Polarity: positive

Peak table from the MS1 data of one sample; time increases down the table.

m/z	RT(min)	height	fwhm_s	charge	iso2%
901.168	5.18	6.6e1	3	1	-
851.241	5.18	5.7e1	4	-	-
998.150	5.18	5.7e1	3	-	-
983.126	5.18	5.0e1	4	-	-
730.061	5.18	4.8e1	3	-	-
1000.160	5.18	4.5e1	3	-	-
945.230	5.18	4.1e1	4	-	-
408.115	5.18	1.9e2	5	1	17
188.116	5.18	1.4e2	5	-	-
420.066	5.18	1.4e2	4	-	-
738.110	5.18	1.0e2	4	1	27
951.166	5.18	9.3e1	2	-	-
502.062	5.18	6.9e1	3	-	-
440.076	5.18	6.7e1	5	1	37
156.091	5.18	6.6e1	4	-	-
517.028	5.19	7.5e1	5	-	-
522.031	5.19	6.7e1	4	-	-
172.121	5.19	5.4e1	4	-	-
435.072	5.19	4.9e1	3	1	-
209.159	5.21	5.9e1	4	-	-
149.050	5.25	9.5e1	3	-	-
154.991	5.25	4.9e1	5	-	-
186.963	5.31	9.5e1	10	-	-
783.310	5.31	5.2e1	3	-	-
747.317	5.32	7.5e1	4	1	-
128.958	5.32	7.3e1	12	-	-
102.018	5.32	5.3e1	31	-	-
130.972	5.34	1.4e2	39	-	-
823.335	5.34	6.2e1	4	1	-
839.339	5.35	1.1e2	4	1	26
440.088	5.39	6.0e1	2	-	-
441.069	5.40	5.4e1	2	-	-
693.108	5.41	6.2e1	5	-	-
207.072	5.42	1.5e2	4	1	-
141.965	5.42	1.0e2	28	-	-
692.108	5.42	5.9e1	5	-	-
1207.336	5.42	4.7e1	4	-	-
610.214	5.43	1.2e2	4	-	-
624.233	5.43	8.8e1	4	-	-
615.174	5.43	5.2e1	4	-	-
